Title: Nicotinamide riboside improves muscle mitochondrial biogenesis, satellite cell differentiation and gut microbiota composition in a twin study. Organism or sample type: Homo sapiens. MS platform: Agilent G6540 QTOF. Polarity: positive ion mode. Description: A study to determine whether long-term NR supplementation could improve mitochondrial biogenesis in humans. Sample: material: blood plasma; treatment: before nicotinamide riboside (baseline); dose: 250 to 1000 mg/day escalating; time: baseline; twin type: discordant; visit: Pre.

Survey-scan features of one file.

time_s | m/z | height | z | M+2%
30 | 514.287 | 9.1e4 | 1 | -
30 | 249.134 | 3.7e4 | - | -
30 | 655.317 | 1.9e4 | 1 | -
30 | 762.413 | 7.3e3 | - | -
30 | 436.255 | 6.6e3 | - | -
30 | 136.112 | 6.2e3 | - | -
30 | 564.301 | 4.4e3 | - | -
30 | 470.260 | 3.8e3 | - | -
30 | 512.271 | 2.9e3 | 1 | -
31 | 266.160 | 3.8e4 | 1 | -
31 | 316.119 | 9.9e3 | - | -
31 | 547.220 | 6.1e3 | 1 | -
31 | 354.101 | 5.6e3 | - | -
32 | 284.331 | 9.0e3 | - | -
32 | 312.363 | 7.6e3 | - | -
32 | 452.213 | 5.1e3 | - | -
32 | 433.329 | 4.0e3 | - | -
32 | 111.117 | 2.9e3 | - | -
32 | 666.336 | 2.5e3 | - | -
32 | 301.119 | 2.3e3 | - | -
32 | 318.134 | 1.2e4 | 1 | -
32 | 357.279 | 9.8e3 | - | -
32 | 277.097 | 5.4e3 | - | -
32 | 396.224 | 5.2e3 | - | -
32 | 211.144 | 4.7e3 | - | -
32 | 152.070 | 4.3e3 | - | -
32 | 898.460 | 2.7e3 | 1 | -
32 | 125.107 | 2.6e3 | - | -
33 | 195.088 | 8.3e4 | - | -
33 | 363.217 | 1.3e4 | - | -
33 | 193.143 | 6.3e3 | - | -
33 | 289.119 | 4.0e3 | - | -
33 | 447.311 | 4.0e3 | - | -
33 | 257.222 | 3.9e3 | - | -
33 | 364.215 | 3.9e3 | - | -
33 | 582.276 | 3.8e3 | - | -
34 | 198.053 | 3.5e4 | - | -
34 | 181.026 | 2.4e4 | - | -
34 | 225.064 | 7.4e3 | - | -
34 | 370.208 | 7.1e3 | - | -
34 | 197.129 | 5.9e3 | - | -
34 | 156.102 | 4.5e3 | - | -
34 | 151.096 | 2.6e3 | - | -
35 | 597.363 | 3.5e3 | - | -
35 | 442.161 | 3.3e3 | - | -
35 | 114.091 | 2.6e6 | 1 | -
35 | 227.176 | 3.0e5 | - | -
35 | 79.054 | 5.4e3 | - | -
35 | 96.080 | 5.0e3 | - | -
35 | 69.070 | 4.8e3 | - | -
35 | 776.539 | 4.1e3 | 1 | -
36 | 583.254 | 3.5e4 | - | -
36 | 220.146 | 6.1e3 | - | -
36 | 210.222 | 4.7e3 | - | -
36 | 222.144 | 2.5e3 | - | -
37 | 158.118 | 1.5e4 | - | -
37 | 333.145 | 1.0e4 | 1 | -
37 | 349.139 | 3.4e3 | - | -
37 | 284.171 | 1.2e4 | - | -
37 | 267.144 | 9.4e3 | 1 | -
37 | 198.128 | 4.0e3 | - | -
37 | 132.101 | 3.1e3 | - | -
37 | 140.107 | 2.7e3 | - | -
37 | 430.382 | 2.6e3 | - | -
38 | 460.276 | 1.7e4 | - | -
38 | 134.060 | 9.7e3 | - | -
38 | 584.261 | 1.8e4 | - | -
38 | 665.245 | 1.6e4 | 1 | 10
38 | 144.102 | 1.0e4 | - | -
38 | 144.982 | 9.8e3 | - | -
38 | 144.175 | 7.0e3 | - | -
38 | 156.102 | 6.9e3 | - | -
39 | 100.076 | 4.9e4 | - | -
39 | 874.668 | 1.1e4 | 1 | -
39 | 876.682 | 1.1e4 | 1 | -
39 | 872.651 | 9.3e3 | 1 | -
39 | 878.698 | 7.2e3 | 1 | -
39 | 166.159 | 7.2e3 | - | -
39 | 228.232 | 6.3e3 | 1 | -
39 | 538.483 | 3.9e3 | - | -
39 | 900.683 | 3.5e3 | 1 | -
39 | 902.697 | 3.1e3 | 1 | -
39 | 184.206 | 3.0e3 | - | -
40 | 792.591 | 3.8e5 | 1 | -
40 | 818.607 | 2.4e5 | 1 | -
40 | 790.576 | 1.9e5 | 1 | -
40 | 816.591 | 5.9e4 | 1 | -
40 | 854.570 | 4.3e4 | 1 | -
40 | 856.583 | 2.6e4 | - | -
40 | 848.651 | 2.3e4 | 1 | -
40 | 846.636 | 1.9e4 | 1 | -
40 | 850.667 | 1.6e4 | 1 | 24
40 | 862.631 | 1.3e4 | 1 | -
40 | 858.598 | 1.3e4 | 1 | -
40 | 860.615 | 1.2e4 | - | -
40 | 844.621 | 8.2e3 | 1 | -
40 | 810.601 | 1.5e6 | 1 | 23
40 | 834.602 | 8.0e5 | 1 | -
40 | 794.606 | 5.6e5 | 1 | -
40 | 766.576 | 4.6e5 | 1 | -
